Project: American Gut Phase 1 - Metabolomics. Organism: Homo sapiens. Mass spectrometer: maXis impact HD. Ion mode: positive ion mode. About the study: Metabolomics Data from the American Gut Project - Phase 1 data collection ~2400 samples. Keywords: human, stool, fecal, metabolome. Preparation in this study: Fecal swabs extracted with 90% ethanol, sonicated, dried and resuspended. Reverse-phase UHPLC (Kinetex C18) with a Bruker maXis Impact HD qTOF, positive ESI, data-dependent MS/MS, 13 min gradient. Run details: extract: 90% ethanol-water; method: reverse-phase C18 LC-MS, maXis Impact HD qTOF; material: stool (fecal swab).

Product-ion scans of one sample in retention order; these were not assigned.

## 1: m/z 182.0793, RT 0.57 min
(119.0463 : 135),(123.0429 : 226),(136.0739 : 999),(165.0523 : 535),(182.0798 : 390)

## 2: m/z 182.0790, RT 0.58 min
(119.0484 : 160),(123.0430 : 192),(136.0743 : 999),(141.9552 : 79),(147.0444 : 40),(165.0533 : 829),(166.0565 : 41),(182.0795 : 446)

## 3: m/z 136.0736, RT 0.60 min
(91.0533 : 124),(110.0710 : 63),(117.0515 : 63),(119.0484 : 131),(136.0739 : 999)

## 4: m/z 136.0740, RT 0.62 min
(86.0966 : 72),(91.0537 : 101),(107.0506 : 33),(110.0678 : 47),(119.0493 : 107),(136.0756 : 999)

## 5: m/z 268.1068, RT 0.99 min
(85.1000 : 70),(101.0582 : 88),(119.0292 : 49),(127.0414 : 55),(132.9671 : 83),(133.0482 : 52),(136.0382 : 73),(136.0607 : 999),(137.0430 : 825),(138.0451 : 62),(150.9700 : 62),(186.9892 : 55),(231.0785 : 65),(266.1470 : 49)

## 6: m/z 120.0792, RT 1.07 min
(78.9838 : 65),(91.0521 : 126),(91.9536 : 58),(93.0679 : 75),(103.0509 : 191),(120.0784 : 999)

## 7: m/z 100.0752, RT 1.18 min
(100.0744 : 999)

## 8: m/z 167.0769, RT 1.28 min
(120.0797 : 999),(121.0825 : 123)

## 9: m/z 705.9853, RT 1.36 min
(85.0795 : 123),(86.9561 : 80),(334.8483 : 60),(379.0043 : 75),(394.4536 : 60),(518.0276 : 70),(540.9821 : 82),(582.0328 : 63),(602.0259 : 114),(643.9441 : 70),(644.0141 : 999),(645.0129 : 201),(645.9905 : 75),(705.9836 : 479)

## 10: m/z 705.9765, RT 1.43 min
(225.1167 : 93),(276.0628 : 64),(290.0175 : 112),(384.1001 : 70),(397.1354 : 62),(483.8037 : 55),(521.8444 : 57),(530.3606 : 57),(602.0247 : 170),(608.9161 : 83),(643.9315 : 76),(644.0103 : 999),(645.0163 : 74),(705.9786 : 274)

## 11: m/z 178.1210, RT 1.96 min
(84.9603 : 81),(114.9727 : 78),(119.0494 : 181),(144.9423 : 52),(148.9896 : 69),(149.0121 : 78),(150.0125 : 63),(155.0521 : 66),(158.9580 : 86),(158.9756 : 112),(172.9326 : 46),(178.1213 : 999)

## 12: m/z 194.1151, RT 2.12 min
(82.9318 : 66),(87.0445 : 68),(89.0603 : 113),(114.9293 : 49),(131.9484 : 71),(135.0438 : 235),(136.0592 : 42),(141.9717 : 82),(151.9485 : 42),(162.0773 : 66),(194.1157 : 999)

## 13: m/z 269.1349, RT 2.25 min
(99.1008 : 66),(100.0225 : 88),(120.0784 : 80),(142.0290 : 83),(146.9617 : 91),(158.0858 : 72),(185.0152 : 149),(192.1041 : 63),(196.1194 : 83),(206.1107 : 63),(251.1232 : 72),(251.2004 : 66),(253.1083 : 91),(269.1382 : 999)

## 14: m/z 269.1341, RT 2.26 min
(97.9873 : 50),(136.0731 : 105),(152.0816 : 77),(157.1054 : 59),(168.1136 : 50),(178.0283 : 59),(181.9892 : 52),(182.1352 : 54),(209.1323 : 65),(211.9369 : 50),(211.9858 : 67),(245.0676 : 61),(251.0794 : 52),(269.1347 : 999)

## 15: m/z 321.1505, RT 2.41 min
(207.0490 : 18),(277.0946 : 85),(303.0717 : 17),(303.1407 : 422),(304.1405 : 26),(319.1351 : 26),(321.1494 : 999)

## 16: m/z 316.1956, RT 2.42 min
(87.0431 : 999),(88.0461 : 70),(98.0164 : 87),(132.0732 : 55),(149.1136 : 63),(175.0952 : 472),(182.0204 : 59),(219.1200 : 148),(220.0509 : 65),(263.1483 : 400),(272.0959 : 81),(296.1692 : 57),(299.1044 : 61),(314.1694 : 124)

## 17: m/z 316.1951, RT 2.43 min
(87.0426 : 999),(115.9566 : 73),(126.0967 : 87),(131.0690 : 227),(175.0944 : 539),(184.0950 : 75),(231.0163 : 73),(247.0428 : 67),(262.2590 : 81),(263.1472 : 750),(264.1470 : 71),(271.1634 : 75),(281.1662 : 75),(299.1377 : 73)

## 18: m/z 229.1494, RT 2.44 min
(86.0953 : 215),(96.0688 : 86),(116.0671 : 999),(117.0706 : 149),(121.0473 : 83),(132.1008 : 76),(154.9992 : 66),(158.8096 : 54),(161.9841 : 103),(198.1049 : 66),(204.9653 : 83),(208.0013 : 54),(208.0553 : 81),(214.1489 : 103)

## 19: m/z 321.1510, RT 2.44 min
(136.0754 : 22),(164.0684 : 21),(182.0819 : 23),(303.1406 : 512),(304.1440 : 72),(319.1358 : 173),(321.1509 : 999)

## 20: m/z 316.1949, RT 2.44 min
(87.0425 : 999),(88.0454 : 75),(131.0684 : 145),(172.0143 : 80),(175.0940 : 598),(176.0991 : 96),(192.9603 : 66),(213.1256 : 70),(263.1486 : 429),(279.1405 : 66),(281.1641 : 129),(297.0880 : 75),(298.1378 : 70),(314.1980 : 152)

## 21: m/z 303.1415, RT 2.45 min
(100.0362 : 72),(117.0712 : 106),(129.1067 : 123),(175.1226 : 84),(177.1029 : 79),(211.9597 : 94),(227.0494 : 77),(244.0574 : 118),(251.1305 : 77),(255.1039 : 82),(256.0937 : 75),(301.1297 : 108),(301.1708 : 195),(303.1394 : 999)

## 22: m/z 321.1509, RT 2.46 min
(164.0701 : 27),(182.0772 : 17),(183.0154 : 17),(189.0801 : 18),(203.0699 : 19),(203.0903 : 16),(303.1384 : 394),(304.1399 : 59),(305.1439 : 16),(319.1358 : 226),(321.1501 : 999)

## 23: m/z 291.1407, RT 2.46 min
(95.0558 : 108),(125.0593 : 88),(127.1120 : 125),(129.1012 : 91),(144.0202 : 88),(179.0897 : 91),(185.1661 : 91),(191.0925 : 101),(215.0748 : 84),(217.0713 : 91),(230.0806 : 84),(239.1062 : 101),(259.1154 : 179),(291.1391 : 999)

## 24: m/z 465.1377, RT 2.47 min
(139.1043 : 50),(163.1471 : 60),(185.0850 : 53),(188.9145 : 53),(222.0478 : 60),(239.0853 : 67),(240.0914 : 57),(271.1155 : 62),(271.1487 : 60),(305.1624 : 121),(313.1033 : 62),(418.1696 : 48),(462.2173 : 78),(465.1378 : 999)

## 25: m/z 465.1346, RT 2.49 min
(128.1109 : 60),(135.1145 : 62),(196.0660 : 60),(259.8014 : 84),(283.1041 : 62),(305.1598 : 99),(349.1518 : 90),(385.1543 : 103),(406.0760 : 74),(421.6681 : 64),(442.0923 : 72),(446.6989 : 93),(462.2331 : 64),(465.1333 : 999)

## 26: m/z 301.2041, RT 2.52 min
(89.0589 : 216),(133.0848 : 225),(177.1102 : 110),(283.1736 : 999),(284.1777 : 138)

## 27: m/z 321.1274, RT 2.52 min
(261.1301 : 77),(319.1352 : 999),(321.1308 : 263)

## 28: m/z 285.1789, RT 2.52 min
(89.0588 : 999),(90.0616 : 127),(133.0847 : 739),(134.0870 : 266),(135.0914 : 52),(177.1108 : 196),(178.1129 : 169),(195.1216 : 51),(239.1482 : 43),(240.1492 : 40),(283.1737 : 492),(285.1805 : 100)

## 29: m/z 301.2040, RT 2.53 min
(89.0587 : 210),(133.0846 : 222),(177.1104 : 129),(283.1738 : 999),(284.1775 : 125)

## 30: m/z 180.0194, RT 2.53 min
(86.0941 : 20),(116.0466 : 40),(117.0586 : 55),(117.0793 : 25),(118.0578 : 48),(119.0454 : 19),(127.0414 : 24),(137.9642 : 22),(144.9286 : 17),(145.0491 : 109),(162.0110 : 165),(170.0083 : 24),(172.0469 : 17),(180.0196 : 999)

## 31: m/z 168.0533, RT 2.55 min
(84.9600 : 62),(116.9618 : 29),(117.0339 : 24),(120.0259 : 28),(126.0442 : 113),(132.0330 : 26),(135.0335 : 29),(135.0453 : 31),(138.0342 : 30),(139.0507 : 264),(139.9802 : 35),(148.0507 : 46),(148.0880 : 28),(168.0523 : 999)

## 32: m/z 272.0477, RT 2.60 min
(136.0731 : 24),(143.1261 : 27),(144.1004 : 20),(154.0856 : 26),(168.0565 : 68),(170.0884 : 22),(174.8530 : 20),(186.0632 : 33),(200.0272 : 39),(226.0421 : 350),(227.0425 : 39),(229.0555 : 27),(244.0537 : 20),(272.0474 : 999)

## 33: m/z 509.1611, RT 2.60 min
(114.0603 : 91),(120.0796 : 94),(133.0810 : 125),(153.0187 : 105),(199.0709 : 94),(201.1022 : 111),(239.0831 : 100),(262.1226 : 91),(295.0825 : 105),(304.0437 : 100),(385.6624 : 102),(430.1751 : 100),(463.0751 : 88),(509.1661 : 999)

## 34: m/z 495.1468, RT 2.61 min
(115.0709 : 57),(159.1100 : 57),(159.1417 : 69),(223.0902 : 69),(257.0827 : 65),(283.1122 : 63),(375.1941 : 181),(384.0700 : 69),(385.1554 : 61),(424.1225 : 81),(479.2333 : 122),(493.1601 : 124),(493.2362 : 118),(495.1507 : 999)

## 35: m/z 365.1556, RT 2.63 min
(165.0519 : 11),(182.0818 : 11),(183.0789 : 49),(255.1392 : 22),(277.0918 : 17),(280.1563 : 8),(283.1364 : 22),(295.0312 : 9),(301.1395 : 21),(319.1512 : 29),(350.1818 : 8),(363.1594 : 185),(365.1555 : 999)

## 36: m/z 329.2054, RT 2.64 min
(89.0587 : 987),(90.0618 : 67),(133.0846 : 999),(134.0879 : 106),(177.1104 : 333),(178.1142 : 41),(221.1377 : 71),(239.1475 : 76),(283.1744 : 59),(327.2004 : 841)

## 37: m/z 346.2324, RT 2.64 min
(89.0584 : 394),(133.0842 : 429),(134.0881 : 55),(177.1109 : 176),(183.0780 : 68),(327.2004 : 999),(328.2032 : 275),(329.2048 : 44),(344.2261 : 67)

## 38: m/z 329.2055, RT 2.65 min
(89.0587 : 999),(90.0621 : 58),(133.0844 : 945),(134.0887 : 80),(177.1106 : 378),(221.1363 : 92),(239.1471 : 71),(283.1719 : 81),(327.2002 : 882),(329.2058 : 42)

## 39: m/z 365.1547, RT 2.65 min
(305.1551 : 119),(363.1617 : 999),(365.1597 : 132)

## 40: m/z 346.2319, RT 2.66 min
(89.0587 : 498),(133.0846 : 453),(134.0871 : 50),(177.1110 : 190),(178.1153 : 41),(221.1378 : 60),(327.1998 : 999),(328.2032 : 281),(329.2045 : 51),(344.2278 : 74)

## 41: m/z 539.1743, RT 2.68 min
(153.0681 : 57),(344.0807 : 59),(360.2716 : 46),(380.2030 : 51),(381.1697 : 44),(389.1170 : 62),(419.2236 : 199),(420.2294 : 46),(442.1837 : 46),(449.2220 : 51),(497.1505 : 46),(517.6538 : 47),(537.1816 : 72),(539.1746 : 999)

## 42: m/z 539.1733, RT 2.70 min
(131.0474 : 49),(179.0448 : 51),(226.9837 : 60),(234.1493 : 68),(267.0878 : 52),(378.1204 : 54),(419.2330 : 70),(437.2418 : 95),(450.2945 : 65),(484.0930 : 52),(520.2116 : 52),(524.2578 : 73),(537.1608 : 108),(539.1733 : 999)

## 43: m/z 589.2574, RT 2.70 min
(130.0653 : 99),(254.0599 : 109),(265.0574 : 106),(265.0899 : 130),(350.1722 : 109),(429.0784 : 133),(437.2455 : 119),(455.1698 : 102),(475.2369 : 102),(481.2751 : 119),(504.2484 : 99),(509.2876 : 150),(528.2332 : 102),(589.2519 : 999)

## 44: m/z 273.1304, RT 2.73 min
(90.0545 : 101),(110.0614 : 80),(133.0673 : 87),(150.9754 : 87),(155.9716 : 77),(166.0882 : 72),(168.0462 : 72),(174.0584 : 80),(197.0506 : 125),(199.9584 : 103),(210.1543 : 93),(236.1345 : 85),(236.1636 : 72),(273.1295 : 999)

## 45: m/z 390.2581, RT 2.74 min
(89.0587 : 316),(133.0845 : 337),(177.1111 : 178),(205.0899 : 94),(221.1369 : 51),(371.2265 : 999),(372.2303 : 209),(373.2305 : 41),(388.2533 : 159)

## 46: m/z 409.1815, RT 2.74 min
(84.0787 : 11),(193.0649 : 14),(277.0980 : 12),(407.1871 : 234),(409.1830 : 999)

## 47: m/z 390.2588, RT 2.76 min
(89.0587 : 370),(133.0846 : 406),(177.1109 : 195),(205.0895 : 60),(221.1373 : 50),(371.2268 : 999),(372.2296 : 222),(373.2321 : 42),(388.2536 : 161)

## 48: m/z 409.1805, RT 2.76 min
(349.1813 : 98),(407.1880 : 999),(409.1841 : 214)

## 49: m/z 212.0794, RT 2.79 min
(139.0513 : 45),(151.0941 : 102),(155.0418 : 53),(155.1024 : 57),(159.0524 : 68),(161.0627 : 170),(163.0290 : 90),(180.0098 : 49),(183.0757 : 213),(183.1488 : 51),(186.1819 : 107),(189.0419 : 45),(195.1236 : 75),(212.0799 : 999)

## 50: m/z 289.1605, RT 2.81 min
(110.0573 : 73),(115.0442 : 65),(133.0980 : 70),(138.0894 : 79),(139.0527 : 113),(148.0360 : 110),(171.1074 : 79),(176.0833 : 68),(186.1225 : 76),(193.0955 : 79),(223.0740 : 96),(227.0902 : 104),(273.0493 : 90),(289.1614 : 999)

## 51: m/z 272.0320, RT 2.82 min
(92.0485 : 173),(108.0429 : 201),(116.0258 : 50),(156.0102 : 999),(157.0145 : 43),(272.0326 : 45)

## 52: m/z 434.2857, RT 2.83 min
(89.0585 : 327),(133.0845 : 357),(177.1107 : 205),(221.1361 : 67),(415.2530 : 999),(416.2560 : 222),(417.2594 : 49),(432.2795 : 348)

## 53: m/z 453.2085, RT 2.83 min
(155.0332 : 7),(156.0104 : 11),(176.0913 : 8),(217.0565 : 7),(220.1062 : 7),(251.1403 : 10),(307.1177 : 7),(349.1818 : 12),(373.1978 : 8),(384.7215 : 7),(450.1748 : 8),(451.2108 : 110),(451.3734 : 8),(453.2089 : 999)

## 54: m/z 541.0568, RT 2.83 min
(156.0101 : 527),(227.1012 : 80),(271.0301 : 999),(272.0292 : 143),(273.0273 : 53)

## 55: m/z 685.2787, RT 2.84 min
(89.0586 : 102),(133.0845 : 157),(156.0100 : 44),(177.1107 : 75),(271.0308 : 63),(415.2527 : 999),(416.2567 : 201)

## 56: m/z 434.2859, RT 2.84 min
(89.0586 : 428),(133.0847 : 399),(177.1108 : 199),(221.1368 : 64),(227.1029 : 57),(415.2528 : 999),(416.2570 : 201),(417.2585 : 51),(432.2793 : 319)

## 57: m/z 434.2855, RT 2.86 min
(89.0587 : 300),(133.0846 : 356),(177.1106 : 189),(221.1365 : 80),(415.2531 : 999),(416.2563 : 237),(417.2584 : 51),(432.2791 : 340)

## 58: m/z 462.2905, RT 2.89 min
(89.0587 : 490),(103.0391 : 999),(103.0720 : 237),(133.0858 : 700),(207.1197 : 264),(235.1101 : 264),(339.2054 : 306),(397.2078 : 417),(407.1887 : 440),(443.2094 : 708),(445.2150 : 295),(460.2338 : 402),(460.3057 : 249),(462.2921 : 670)

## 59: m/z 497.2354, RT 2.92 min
(86.0935 : 5),(145.0629 : 6),(161.1027 : 5),(177.1223 : 10),(238.1119 : 6),(267.1246 : 11),(283.1168 : 7),(295.1644 : 7),(369.8343 : 7),(429.1437 : 5),(444.7917 : 8),(483.2575 : 6),(495.2408 : 110),(497.2353 : 999)

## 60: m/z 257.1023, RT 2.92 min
(89.0610 : 187),(134.9712 : 140),(147.0354 : 269),(160.0427 : 271),(179.0008 : 404),(182.0627 : 314),(202.9977 : 227),(203.7774 : 117),(204.0694 : 346),(205.0137 : 436),(206.0199 : 147),(240.1898 : 182),(249.0366 : 252),(257.1043 : 999)

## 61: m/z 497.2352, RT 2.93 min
(437.2324 : 130),(495.2408 : 999),(497.2354 : 715)

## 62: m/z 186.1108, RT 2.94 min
(83.0837 : 126),(126.0900 : 816),(127.0919 : 37),(186.1120 : 999)

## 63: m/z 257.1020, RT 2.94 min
(135.0329 : 129),(138.0308 : 246),(139.0487 : 81),(147.0356 : 254),(159.0441 : 84),(160.0442 : 187),(160.9887 : 119),(161.0637 : 196),(182.0559 : 135),(190.0653 : 87),(204.0736 : 160),(205.0854 : 129),(249.0372 : 144),(257.1024 : 999)

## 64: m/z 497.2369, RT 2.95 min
(437.2350 : 132),(495.2406 : 999),(497.2386 : 119)

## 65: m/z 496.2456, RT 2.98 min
(173.0851 : 54),(251.1263 : 52),(252.0613 : 36),(253.1384 : 81),(265.1017 : 134),(267.1192 : 139),(355.1851 : 36),(435.2118 : 89),(437.2337 : 523),(438.2404 : 67),(476.2406 : 39),(493.2657 : 200),(494.2744 : 114),(496.2435 : 999)

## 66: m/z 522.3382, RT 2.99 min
(89.0587 : 322),(133.0847 : 373),(177.1106 : 206),(221.1365 : 74),(265.1626 : 45),(503.3064 : 999),(504.3086 : 235),(505.3121 : 54),(520.3322 : 987),(522.3376 : 52)

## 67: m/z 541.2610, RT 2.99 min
(133.0852 : 11),(182.0795 : 18),(239.0604 : 5),(271.1254 : 8),(271.1534 : 6),(279.1309 : 8),(297.8069 : 6),(409.1839 : 5),(440.2249 : 5),(523.2440 : 6),(533.2675 : 6),(539.1647 : 6),(539.2649 : 105),(541.2623 : 999)

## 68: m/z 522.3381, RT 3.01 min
(89.0587 : 426),(133.0847 : 499),(177.1108 : 231),(221.1365 : 75),(265.1629 : 46),(271.1303 : 83),(503.3060 : 999),(504.3094 : 216),(505.3115 : 50),(520.3326 : 922),(522.3383 : 45)

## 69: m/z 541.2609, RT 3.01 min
(271.1281 : 27),(481.2653 : 17),(539.2672 : 351),(541.2620 : 999)

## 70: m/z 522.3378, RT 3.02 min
(89.0586 : 361),(133.0843 : 392),(177.1105 : 196),(221.1372 : 75),(265.1630 : 40),(503.3055 : 999),(504.3085 : 234),(505.3112 : 46),(520.3320 : 947),(522.3380 : 49)

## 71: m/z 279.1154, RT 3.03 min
(120.0796 : 999),(146.0419 : 170),(147.0390 : 264),(160.0461 : 266),(161.0616 : 205),(174.0741 : 229),(182.0578 : 374),(203.0766 : 203),(204.0705 : 166),(205.0173 : 203),(227.1041 : 145),(234.0947 : 142),(277.0957 : 142),(279.1139 : 654)

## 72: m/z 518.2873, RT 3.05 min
(89.0585 : 592),(103.0370 : 152),(131.0701 : 42),(133.0847 : 546),(147.0630 : 58),(177.1108 : 205),(221.1356 : 118),(265.1648 : 68),(503.3068 : 999),(504.3082 : 166),(518.2820 : 40)

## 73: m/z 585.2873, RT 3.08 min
(161.0269 : 6),(440.1530 : 6),(451.2021 : 7),(459.1766 : 6),(539.2924 : 6),(583.1885 : 6),(583.2291 : 6),(583.2937 : 137),(585.2897 : 999)

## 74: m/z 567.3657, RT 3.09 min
(87.0433 : 47),(89.0587 : 548),(133.0845 : 545),(134.0879 : 43),(177.1108 : 241),(221.1371 : 70),(293.1426 : 52),(547.3324 : 781),(548.3359 : 307),(549.3381 : 60),(564.3596 : 999),(565.3628 : 460)

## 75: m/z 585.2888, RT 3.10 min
(525.2870 : 123),(583.2941 : 999),(585.2894 : 548)

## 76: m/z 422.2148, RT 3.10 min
(129.0973 : 17),(152.0651 : 34),(167.0822 : 21),(177.0645 : 18),(276.0640 : 17),(293.1333 : 96),(293.9459 : 17),(294.1373 : 21),(319.1307 : 22),(344.1819 : 20),(362.1948 : 220),(363.1865 : 35),(370.1938 : 19),(422.2167 : 999)

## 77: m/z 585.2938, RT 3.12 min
(525.2885 : 144),(583.2936 : 999),(585.2935 : 116)

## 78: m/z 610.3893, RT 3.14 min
(89.0587 : 271),(133.0846 : 280),(177.1111 : 113),(221.1382 : 41),(591.3592 : 422),(592.3615 : 126),(608.3856 : 999),(610.3895 : 61)

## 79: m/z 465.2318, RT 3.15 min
(133.0774 : 91),(160.0536 : 74),(177.1115 : 102),(187.0508 : 95),(244.1470 : 108),(257.1312 : 87),(302.1585 : 76),(309.1109 : 76),(315.1104 : 74),(411.1957 : 84),(446.2909 : 76),(446.3351 : 97),(463.2445 : 84),(465.2270 : 999)

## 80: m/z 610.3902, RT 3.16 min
(89.0588 : 210),(133.0845 : 238),(177.1104 : 114),(591.3591 : 474),(592.3622 : 128),(608.3856 : 999),(610.3908 : 72)

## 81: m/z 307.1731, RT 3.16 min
(89.0580 : 999),(90.0638 : 73),(127.9750 : 56),(133.0849 : 426),(134.0864 : 60),(136.0743 : 104),(144.0775 : 381),(166.0898 : 411),(177.1077 : 330),(188.1010 : 83),(193.0589 : 62),(265.1674 : 79),(285.1553 : 68),(305.1559 : 62)

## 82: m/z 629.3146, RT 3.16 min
(166.0460 : 5),(228.1056 : 6),(279.1270 : 5),(315.1536 : 37),(316.1444 : 5),(323.1340 : 5),(344.1432 : 6),(450.1615 : 6),(457.1075 : 6),(482.1659 : 6),(522.3591 : 6),(567.4937 : 6),(627.3188 : 111),(629.3154 : 999)

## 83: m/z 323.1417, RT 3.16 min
(89.0588 : 375),(138.0324 : 240),(147.0364 : 322),(160.0425 : 719),(182.0585 : 573),(203.0192 : 127),(204.0072 : 158),(205.0136 : 339),(226.0830 : 158),(235.0875 : 124),(249.0417 : 254),(257.1023 : 164),(293.0665 : 186),(323.1408 : 999)

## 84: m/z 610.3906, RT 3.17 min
(89.0587 : 201),(133.0847 : 240),(177.1109 : 109),(591.3588 : 467),(592.3616 : 124),(608.3852 : 999),(610.3889 : 69)

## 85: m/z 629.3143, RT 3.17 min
(569.3138 : 86),(570.3184 : 46),(627.3207 : 831),(629.3148 : 999)

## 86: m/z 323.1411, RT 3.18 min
(89.0600 : 244),(133.0827 : 372),(138.0313 : 505),(147.0341 : 315),(160.0470 : 144),(160.9901 : 209),(168.0529 : 171),(174.0715 : 239),(178.9992 : 174),(182.0571 : 263),(204.0722 : 253),(218.1009 : 195),(275.0593 : 155),(323.1444 : 999)

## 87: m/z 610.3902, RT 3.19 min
(89.0587 : 271),(133.0847 : 292),(177.1112 : 120),(221.1377 : 41),(591.3594 : 465),(592.3624 : 129),(608.3862 : 999),(610.3896 : 56)

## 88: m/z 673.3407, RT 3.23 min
(178.1116 : 10),(276.0904 : 6),(345.1020 : 6),(347.1579 : 36),(369.1828 : 12),(428.1281 : 7),(481.1018 : 6),(629.9315 : 8),(671.3480 : 148),(673.3419 : 999)

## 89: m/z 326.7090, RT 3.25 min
(89.0587 : 945),(102.0652 : 156),(124.0804 : 132),(131.0679 : 95),(133.0844 : 798),(136.0742 : 321),(144.0757 : 148),(155.0961 : 140),(164.0692 : 999),(165.0703 : 111),(177.1092 : 279),(182.0798 : 766),(183.0850 : 90),(221.1373 : 145)

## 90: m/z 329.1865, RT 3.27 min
(89.0577 : 972),(90.0608 : 140),(111.0713 : 125),(133.0869 : 540),(134.0815 : 118),(144.0761 : 768),(145.0759 : 173),(146.0652 : 149),(166.0873 : 999),(177.1103 : 465),(177.1384 : 112),(188.1041 : 310),(221.1388 : 158),(307.1651 : 121)

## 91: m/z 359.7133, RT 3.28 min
(89.0587 : 999),(133.0837 : 630),(144.0755 : 457),(166.0886 : 784),(177.1087 : 229),(188.1023 : 492),(210.1154 : 344),(221.1399 : 95),(232.1261 : 192),(233.0692 : 89),(251.0795 : 177),(315.1599 : 91),(337.1699 : 223),(351.2035 : 200)
